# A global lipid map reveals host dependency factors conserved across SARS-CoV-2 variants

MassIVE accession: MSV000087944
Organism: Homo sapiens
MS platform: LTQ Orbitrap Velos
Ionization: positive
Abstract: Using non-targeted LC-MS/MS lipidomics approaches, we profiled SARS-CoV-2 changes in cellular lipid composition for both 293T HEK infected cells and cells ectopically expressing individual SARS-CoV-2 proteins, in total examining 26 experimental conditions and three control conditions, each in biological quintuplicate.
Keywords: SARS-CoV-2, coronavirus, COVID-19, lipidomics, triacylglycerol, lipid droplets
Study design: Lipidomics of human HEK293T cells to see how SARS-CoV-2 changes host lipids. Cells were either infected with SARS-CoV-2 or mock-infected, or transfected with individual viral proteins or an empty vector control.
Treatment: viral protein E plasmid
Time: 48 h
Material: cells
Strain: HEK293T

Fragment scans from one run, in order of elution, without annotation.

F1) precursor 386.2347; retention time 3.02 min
(369.272,100)  (327.312,96)  (368.421,90)  (211.163,24)  (326.665,24)  (304.150,23)  (370.117,19)  (135.082,17)  (236.076,12)  (221.221,12)  (242.156,11)  (316.363,10)  (305.183,9)  (216.253,9)  (358.357,7)  (203.989,7)  (314.022,6)  (329.391,5)  (315.279,5)  (95.042,4)  (299.235,4)  (317.061,4)

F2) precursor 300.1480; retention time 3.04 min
(283.272,100)  (240.983,30)  (255.278,30)  (258.233,20)  (128.023,16)  (113.981,15)  (135.077,15)  (222.255,10)  (213.098,10)  (199.107,9)  (237.822,9)  (61.995,9)  (272.235,7)  (123.091,6)  (166.076,6)  (125.078,5)  (228.163,4)  (256.096,4)  (264.738,3)  (243.301,3)  (157.148,3)

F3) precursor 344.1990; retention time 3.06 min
(282.278,100)  (283.269,74)  (135.141,11)  (327.169,10)  (210.173,7)  (326.274,6)  (116.084,6)  (302.180,3)  (263.136,3)  (286.299,2)  (200.212,2)

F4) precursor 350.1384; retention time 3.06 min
(332.397,100)  (218.214,49)  (171.191,46)  (288.337,33)  (149.098,19)  (333.259,14)  (274.334,12)  (290.087,9)  (291.031,8)  (268.011,8)  (143.171,7)  (307.316,7)  (292.133,7)  (263.094,7)  (331.220,7)  (265.221,7)  (287.070,6)  (308.289,6)  (240.188,5)  (322.216,5)  (222.223,5)  (315.673,4)

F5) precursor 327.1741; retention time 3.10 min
(135.021,100)  (251.084,61)  (267.133,37)  (309.342,24)  (99.087,22)  (241.183,19)  (133.159,15)  (233.188,15)  (308.330,7)  (310.275,7)  (296.263,6)  (253.296,5)  (216.143,5)  (193.187,5)  (217.213,5)  (283.218,4)  (150.098,4)  (285.277,4)  (211.141,4)  (191.131,3)  (312.244,3)  (221.213,3)

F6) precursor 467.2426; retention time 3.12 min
(449.051,100)  (409.185,69)  (384.887,63)  (458.997,46)  (435.292,36)  (191.246,31)  (135.119,30)  (431.302,23)  (407.475,22)  (424.175,21)  (315.277,19)  (303.219,19)  (449.756,18)  (321.341,17)  (382.259,17)  (379.225,15)  (299.356,14)  (403.198,14)  (253.252,13)  (411.271,12)  (333.129,11)  (237.227,10)

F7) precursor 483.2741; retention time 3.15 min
(447.202,100)  (448.205,21)  (327.318,16)  (193.856,12)  (186.001,11)  (90.880,10)  (204.169,10)  (184.779,10)  (101.999,10)  (156.801,9)  (121.012,9)  (121.937,9)  (107.897,8)

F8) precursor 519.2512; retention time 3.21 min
(500.421,100)  (461.180,94)  (327.057,49)  (501.514,39)  (459.084,27)  (256.249,24)  (475.353,20)  (258.750,20)  (385.340,20)  (281.226,19)  (252.278,17)  (234.157,15)  (434.357,14)  (191.084,14)  (234.993,14)  (476.412,14)  (311.126,13)  (275.175,13)  (171.012,12)  (236.129,12)  (323.169,12)  (502.341,11)

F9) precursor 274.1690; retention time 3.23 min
(172.157,100)  (257.221,41)  (255.195,13)  (243.128,8)  (206.157,8)  (242.086,8)  (214.204,7)  (157.005,7)  (212.231,6)  (103.105,6)  (59.073,2)  (210.138,2)  (69.058,2)

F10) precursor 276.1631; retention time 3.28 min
(218.189,100)  (258.134,29)  (171.122,23)  (233.994,18)  (189.124,7)  (259.208,7)  (131.970,6)  (102.978,5)  (173.049,4)  (162.051,4)  (59.946,4)  (99.108,3)  (217.257,3)

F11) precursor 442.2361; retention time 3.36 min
(406.165,100)  (407.169,13)  (203.140,7)  (106.946,7)  (389.355,7)  (313.768,7)  (324.033,6)  (398.150,6)  (149.813,6)  (128.915,6)  (108.133,5)  (135.175,5)

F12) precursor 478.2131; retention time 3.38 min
(460.277,100)  (461.262,82)  (442.540,56)  (419.286,54)  (443.247,49)  (384.244,47)  (434.216,39)  (369.668,34)  (344.243,23)  (422.418,21)  (417.797,20)  (396.125,20)  (378.225,19)  (331.201,18)  (131.093,17)  (355.375,16)  (416.245,16)  (135.132,16)  (367.271,15)  (382.182,15)  (358.169,14)  (250.280,14)

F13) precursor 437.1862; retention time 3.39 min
(234.114,100)  (227.085,43)  (267.832,3)  (173.097,3)  (217.799,3)  (279.060,3)  (152.962,3)  (119.881,2)

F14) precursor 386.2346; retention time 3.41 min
(368.357,100)  (191.190,45)  (369.256,37)  (172.974,31)  (236.227,25)  (327.234,19)  (170.143,11)  (351.303,10)  (326.386,10)  (131.105,9)  (289.263,9)  (283.298,7)  (339.343,6)  (328.187,5)  (377.886,5)  (159.098,5)  (286.266,4)  (334.348,4)  (260.056,4)  (280.265,4)  (324.343,3)  (239.288,3)

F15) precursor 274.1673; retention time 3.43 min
(257.127,100)  (213.258,22)  (128.943,13)  (232.238,12)  (145.854,11)  (172.005,11)  (255.269,8)  (246.149,8)  (147.033,6)  (239.282,5)  (140.130,5)  (106.979,4)  (215.170,4)  (149.180,2)

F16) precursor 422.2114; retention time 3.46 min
(386.215,100)  (405.197,34)  (387.237,19)  (404.353,11)  (102.117,9)  (422.213,5)  (227.196,4)  (268.205,3)  (153.051,3)  (403.368,3)  (368.226,2)  (318.943,2)  (223.256,2)  (374.924,2)  (127.148,2)

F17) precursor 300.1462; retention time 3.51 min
(283.346,100)  (282.236,76)  (238.277,14)  (243.274,9)  (272.167,7)  (269.268,7)  (242.168,6)  (280.928,5)  (271.260,5)  (123.140,4)  (253.269,3)  (103.128,3)  (212.129,3)  (199.978,2)  (144.191,2)

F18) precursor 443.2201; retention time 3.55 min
(426.145,100)  (383.250,91)  (401.109,83)  (425.290,57)  (349.269,53)  (251.067,47)  (424.347,46)  (311.009,36)  (355.426,33)  (406.146,31)  (361.403,31)  (385.425,31)  (234.282,29)  (384.771,29)  (255.131,25)  (159.098,23)  (213.263,23)  (178.000,22)  (259.236,22)  (163.115,22)  (308.376,21)  (148.997,20)

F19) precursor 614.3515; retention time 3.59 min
(330.230,100)  (386.290,25)  (596.268,24)  (331.313,21)  (134.998,15)  (372.901,15)  (556.181,14)  (597.592,11)  (311.190,10)  (357.117,10)  (267.070,9)  (579.530,9)  (539.375,9)  (538.569,8)  (480.141,8)  (433.265,7)  (551.372,7)  (570.045,6)  (571.860,6)  (283.087,6)  (542.490,6)  (363.736,5)

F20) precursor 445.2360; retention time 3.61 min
(429.136,100)  (427.173,31)  (363.038,25)  (387.218,22)  (428.410,20)  (341.073,14)  (295.740,11)  (400.194,9)  (385.128,9)  (436.457,8)  (303.123,8)  (407.127,7)  (360.095,7)  (327.206,6)  (403.445,6)  (414.306,5)  (402.311,5)  (401.219,5)  (337.333,5)  (383.326,4)  (241.006,4)  (309.284,4)

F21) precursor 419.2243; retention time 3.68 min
(135.067,100)  (107.074,13)  (252.148,12)  (325.291,9)  (251.167,6)  (117.108,5)  (191.185,3)  (234.209,3)  (384.319,2)  (275.255,2)  (267.260,2)  (401.271,2)

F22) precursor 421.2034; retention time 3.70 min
(135.153,100)  (339.149,98)  (403.315,95)  (363.275,67)  (136.123,49)  (226.146,44)  (327.004,36)  (289.361,34)  (346.201,27)  (137.073,26)  (227.120,25)  (389.457,23)  (385.323,21)  (202.110,20)  (108.097,19)  (401.069,19)  (155.039,15)  (150.978,14)  (120.895,14)  (325.399,13)  (308.281,13)  (361.414,13)

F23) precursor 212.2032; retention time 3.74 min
(194.225,100)  (141.016,64)  (113.089,58)  (125.129,41)  (179.122,38)  (138.081,17)  (98.019,11)  (195.212,9)  (167.166,7)

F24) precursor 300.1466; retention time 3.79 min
(282.249,100)  (283.226,96)  (268.309,90)  (254.299,53)  (281.292,52)  (240.272,19)  (264.227,15)  (200.127,14)  (225.162,13)  (236.137,12)  (239.272,12)  (237.250,9)  (123.103,9)  (199.212,9)  (223.148,6)  (227.153,5)  (132.092,5)  (232.007,4)  (139.836,4)  (155.070,3)  (84.117,2)  (243.019,2)

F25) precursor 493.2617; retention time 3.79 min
(135.081,100)  (209.119,40)  (325.182,23)  (173.097,9)  (343.762,6)  (448.010,5)  (324.034,5)  (166.991,5)  (350.337,5)  (312.385,5)  (357.147,5)  (117.945,5)  (116.887,5)  (439.030,5)  (225.151,5)  (424.790,5)  (164.158,4)  (208.859,4)  (151.904,4)  (152.067,4)

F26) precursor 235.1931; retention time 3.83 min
(128.954,100)  (199.949,24)  (121.994,19)  (144.107,19)

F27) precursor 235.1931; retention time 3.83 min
(151.077,100)  (173.172,36)  (133.149,31)  (177.140,6)  (137.102,6)  (111.076,4)  (217.080,3)  (132.050,3)  (207.252,3)  (165.141,2)

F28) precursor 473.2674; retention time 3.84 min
(415.184,100)  (455.071,69)  (266.820,48)  (374.387,28)  (396.407,27)  (329.931,26)  (251.190,25)  (330.875,22)  (247.300,20)  (431.373,17)  (390.921,16)  (382.190,15)  (312.069,15)  (416.475,14)  (435.230,13)  (238.256,13)  (413.141,13)  (429.015,12)  (305.099,12)  (301.094,12)  (441.198,11)  (283.179,11)

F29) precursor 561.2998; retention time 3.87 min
(503.354,100)  (543.151,94)  (309.246,38)  (485.385,34)  (342.876,25)  (449.197,20)  (415.823,17)  (501.074,16)  (479.104,16)  (487.103,16)  (446.917,16)  (529.085,15)  (529.686,15)  (460.197,15)  (498.091,13)  (455.165,13)  (219.212,13)  (523.192,12)  (501.690,10)  (277.116,9)  (255.162,8)  (463.387,8)

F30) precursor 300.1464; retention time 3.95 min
(300.146,100)  (268.265,3)  (269.268,2)  (103.054,1)  (213.818,1)  (104.993,1)

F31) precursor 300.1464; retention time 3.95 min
(283.207,100)  (238.289,49)  (254.322,39)  (95.016,24)  (99.031,22)  (212.255,18)  (239.175,14)  (257.222,14)  (123.139,9)  (242.070,5)

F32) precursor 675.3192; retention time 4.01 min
(657.371,100)  (633.356,92)  (631.247,62)  (564.393,56)  (614.527,53)  (523.318,46)  (615.215,44)  (593.046,36)  (391.188,34)  (608.858,34)  (373.455,31)  (616.223,29)  (598.588,26)  (509.468,24)  (327.184,23)  (541.343,20)  (630.146,20)  (270.301,20)  (409.114,19)  (475.300,18)  (639.641,18)  (431.392,18)

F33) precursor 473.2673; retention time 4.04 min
(415.095,100)  (456.239,74)  (397.292,69)  (455.470,60)  (281.188,60)  (357.209,51)  (150.119,46)  (413.304,44)  (255.133,44)  (412.388,41)  (271.160,37)  (373.168,37)  (355.152,37)  (429.359,31)  (203.147,25)  (354.205,25)  (164.096,24)  (417.237,22)  (311.179,21)  (279.223,21)  (329.184,20)  (391.945,19)

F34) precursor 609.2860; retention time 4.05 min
(609.280,100)  (591.374,64)  (592.448,40)  (507.705,22)  (601.044,18)  (549.042,17)  (551.208,16)  (515.546,15)  (325.146,13)  (475.322,13)  (449.424,12)  (582.462,10)  (535.413,10)  (519.892,9)  (323.251,9)  (364.829,9)  (541.348,9)  (279.096,8)  (577.250,8)  (184.092,8)  (527.061,8)  (564.978,8)

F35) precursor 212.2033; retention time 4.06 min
(195.184,100)  (194.230,30)  (141.187,19)  (114.143,10)  (105.096,7)  (151.970,5)

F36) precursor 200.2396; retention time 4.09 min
(182.078,100)  (140.115,74)  (142.074,17)  (172.147,6)  (159.199,5)

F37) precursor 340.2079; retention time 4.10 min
(323.269,100)  (281.222,87)  (266.332,78)  (322.246,64)  (228.245,53)  (247.294,49)  (107.146,42)  (151.175,42)  (294.237,41)  (164.118,34)  (265.303,32)  (86.110,28)  (182.085,25)  (237.182,24)  (310.180,21)  (123.141,20)  (194.181,18)  (324.872,17)  (284.307,17)  (114.085,15)  (121.099,13)  (303.949,12)

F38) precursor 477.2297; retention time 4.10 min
(327.143,100)  (285.058,60)  (417.273,23)  (459.258,20)  (173.122,18)  (299.252,11)  (460.300,10)  (191.071,8)  (233.010,6)  (135.021,4)  (430.417,4)  (458.076,4)  (329.237,4)  (441.356,4)  (271.186,3)  (325.161,3)  (160.066,3)  (419.319,3)  (255.229,3)  (385.210,3)  (403.215,3)  (399.171,3)

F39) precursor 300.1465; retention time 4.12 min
(238.171,100)  (282.211,47)  (283.350,35)  (268.274,31)  (264.329,6)  (206.103,4)  (256.276,3)  (138.991,3)  (213.190,3)  (141.080,3)  (262.188,3)  (198.227,2)  (243.260,2)  (99.119,2)

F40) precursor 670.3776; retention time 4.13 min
(652.499,100)  (610.363,57)  (654.317,35)  (644.739,29)  (589.078,28)  (574.008,25)  (518.347,20)  (585.187,19)  (625.377,18)  (487.562,18)  (634.732,17)  (653.349,16)  (512.563,15)  (397.719,15)  (588.255,14)  (473.573,13)  (520.400,12)  (611.438,12)  (563.304,8)  (624.403,7)  (236.183,7)  (442.267,7)

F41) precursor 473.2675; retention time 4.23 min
(415.378,100)  (413.219,76)  (437.441,41)  (387.832,38)  (455.498,35)  (431.138,34)  (325.260,32)  (198.990,26)  (339.252,25)  (397.395,24)  (357.346,23)  (109.078,23)  (297.013,22)  (331.233,22)  (385.438,20)  (370.811,19)  (391.111,19)  (330.341,17)  (269.122,15)  (340.994,14)  (267.024,14)  (454.851,14)

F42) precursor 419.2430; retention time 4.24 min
(135.097,100)  (275.285,51)  (127.064,39)  (402.328,22)  (401.474,17)  (213.184,16)  (359.390,13)  (383.394,13)  (303.259,10)  (149.049,9)  (324.280,9)  (325.334,7)  (306.122,7)  (285.876,6)  (391.457,6)  (279.084,6)  (273.119,6)  (197.141,5)  (252.148,5)  (363.283,5)  (85.015,5)  (167.103,5)

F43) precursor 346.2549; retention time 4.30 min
(285.232,100)  (328.294,33)  (284.270,31)  (200.044,18)  (327.336,12)  (264.240,11)  (119.097,10)  (226.280,5)  (286.252,5)  (117.969,5)  (151.917,4)  (102.112,3)  (211.255,3)  (287.282,3)  (300.232,3)  (235.129,3)  (295.100,2)  (260.949,2)

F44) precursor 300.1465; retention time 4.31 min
(300.146,100)  (268.264,4)  (239.222,2)  (162.142,1)  (282.703,1)  (275.103,1)  (282.286,1)  (223.130,1)

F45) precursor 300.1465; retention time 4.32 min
(283.229,100)  (240.286,31)  (212.134,27)  (206.203,20)  (208.173,16)  (255.716,12)  (259.232,9)  (240.967,6)  (258.268,5)  (227.081,4)  (264.309,4)  (262.096,3)  (211.199,3)

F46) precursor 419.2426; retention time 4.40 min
(135.012,100)  (275.209,42)  (127.111,42)  (401.353,34)  (271.064,16)  (107.068,13)  (402.244,11)  (293.167,10)  (123.061,10)  (85.110,9)  (373.364,9)  (345.102,8)  (369.295,7)  (313.278,7)  (358.222,7)  (378.258,7)  (343.243,6)  (189.170,6)  (235.168,5)  (197.019,5)  (201.187,5)  (209.049,5)

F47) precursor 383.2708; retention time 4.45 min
(117.136,100)  (325.272,28)  (365.300,13)  (366.308,7)  (323.284,7)  (295.262,4)  (251.202,4)  (220.265,4)  (375.458,4)  (232.122,3)  (285.131,3)  (309.250,3)  (239.180,3)  (235.195,3)  (171.159,2)  (283.267,2)

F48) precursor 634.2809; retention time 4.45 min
(634.282,100)  (133.087,19)  (291.234,14)  (177.113,8)  (247.207,6)  (257.305,4)  (602.777,3)  (516.272,2)  (228.746,2)  (571.916,2)  (328.143,2)  (449.756,2)  (364.365,2)  (470.086,2)  (268.988,2)  (615.048,2)  (126.149,2)  (277.084,2)  (206.024,2)  (572.012,2)

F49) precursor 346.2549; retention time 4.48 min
(305.058,100)  (328.275,99)  (264.289,37)  (200.221,33)  (284.249,32)  (285.271,29)  (286.220,29)  (329.291,29)  (243.298,24)  (316.109,20)  (254.214,16)  (227.269,13)  (311.307,12)  (138.066,11)  (323.194,9)  (287.254,9)  (216.173,7)  (234.981,6)  (303.024,6)  (335.166,5)  (212.052,5)  (276.187,5)

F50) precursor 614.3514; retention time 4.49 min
(596.573,100)  (597.366,69)  (419.270,39)  (529.200,24)  (433.158,19)  (358.188,18)  (357.010,18)  (341.347,12)  (134.977,12)  (402.285,12)  (325.347,11)  (538.223,11)  (457.415,11)  (480.450,11)  (570.785,10)  (326.154,10)  (412.451,9)  (579.467,8)  (302.197,8)  (554.084,8)  (312.134,7)  (556.908,7)

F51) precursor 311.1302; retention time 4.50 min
(311.128,100)  (142.939,83)  (149.060,12)  (308.714,6)  (164.842,5)  (154.080,5)  (132.057,5)  (282.281,5)  (149.986,5)  (159.011,5)

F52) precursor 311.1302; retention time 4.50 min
(293.331,100)  (109.126,27)  (250.236,25)  (275.298,22)  (193.121,16)  (274.317,16)  (251.259,15)  (142.940,15)  (177.139,14)  (83.104,10)  (125.142,9)  (279.007,9)  (107.021,8)  (169.181,7)  (195.203,7)  (176.127,7)  (276.259,7)  (242.282,7)  (178.161,6)  (137.175,6)  (265.203,5)  (161.101,5)

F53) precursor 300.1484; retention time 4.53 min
(300.146,100)  (268.264,3)  (239.221,2)  (212.887,1)  (269.267,1)  (282.243,1)  (204.078,1)  (124.959,1)  (132.894,1)  (284.792,1)  (133.134,1)  (238.218,1)  (135.041,1)  (161.805,1)

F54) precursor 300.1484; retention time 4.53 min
(282.347,100)  (283.215,61)  (254.310,22)  (253.254,14)  (103.128,10)  (264.926,9)  (156.074,9)  (240.266,8)  (132.159,6)  (116.006,5)  (112.095,4)  (152.169,4)  (175.209,3)  (90.080,3)  (166.147,3)  (107.037,3)  (223.162,2)

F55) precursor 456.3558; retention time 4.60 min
(133.087,100)  (177.113,27)  (201.187,14)  (327.206,11)  (117.092,9)  (157.161,8)  (113.134,8)  (131.072,7)  (439.335,7)  (245.214,6)  (221.141,4)  (334.656,4)  (374.377,4)  (228.991,4)  (323.005,3)  (335.395,3)  (324.399,3)  (120.839,3)  (431.657,3)  (177.167,3)

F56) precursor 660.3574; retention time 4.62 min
(493.286,100)  (643.482,28)  (642.522,21)  (339.407,13)  (531.572,11)  (173.063,11)  (565.475,11)  (626.140,9)  (625.404,9)  (600.423,8)  (615.501,8)  (360.100,8)  (645.492,7)  (475.286,7)  (468.851,6)  (209.093,6)  (624.515,6)  (507.205,6)  (544.359,5)  (467.842,5)  (601.310,5)  (575.449,5)

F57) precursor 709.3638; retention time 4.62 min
(709.367,100)  (275.152,24)  (191.108,22)  (135.082,10)  (141.079,9)  (649.093,5)  (452.228,5)  (666.359,5)  (466.714,5)  (187.083,4)  (239.781,4)  (165.073,4)  (586.851,4)  (162.833,4)  (403.488,4)  (664.309,4)  (168.099,4)  (333.694,4)  (246.163,4)  (220.032,4)  (243.983,4)

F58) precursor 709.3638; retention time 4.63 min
(559.292,100)  (519.224,99)  (275.179,25)  (692.426,16)  (666.474,12)  (649.385,11)  (626.988,9)  (651.246,5)  (436.246,4)  (314.890,4)  (394.275,4)  (691.399,3)  (191.114,3)  (503.422,3)  (519.941,3)  (235.230,3)  (304.233,3)  (325.345,2)  (563.280,2)  (465.359,2)  (156.939,2)  (677.413,2)

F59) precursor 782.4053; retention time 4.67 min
(723.518,100)  (746.362,64)  (697.102,25)  (764.326,18)  (739.403,17)  (722.465,16)  (599.521,16)  (765.387,15)  (747.656,15)  (364.081,12)  (763.308,11)  (430.107,11)  (725.305,11)  (737.962,10)  (724.277,8)  (711.392,8)  (708.396,7)  (467.023,7)  (464.355,6)  (419.182,6)  (636.737,6)  (498.500,6)

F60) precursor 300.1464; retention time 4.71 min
(300.146,100)  (268.266,4)  (269.269,2)  (239.220,1)  (157.144,1)  (198.108,1)

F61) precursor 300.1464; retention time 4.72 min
(282.193,100)  (268.312,72)  (283.226,57)  (238.262,45)  (269.204,15)  (254.314,12)  (241.083,8)  (223.187,8)  (240.250,7)  (106.086,7)  (116.079,7)  (265.266,7)  (267.325,7)  (99.061,6)  (242.189,5)  (199.189,5)  (219.253,5)  (224.251,5)  (212.098,5)  (181.221,4)  (270.160,4)  (271.257,4)

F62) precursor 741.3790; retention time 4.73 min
(724.492,100)  (681.304,82)  (680.445,43)  (723.490,42)  (688.625,26)  (556.487,26)  (659.020,21)  (683.410,16)  (424.077,15)  (440.187,15)  (706.307,12)  (221.250,11)  (457.385,11)  (696.370,11)  (657.231,10)  (643.241,10)  (209.238,9)  (534.509,9)  (631.332,7)  (656.385,7)  (697.247,7)  (667.434,7)

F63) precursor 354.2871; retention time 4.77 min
(103.062,100)  (175.090,49)  (337.246,13)  (336.263,6)
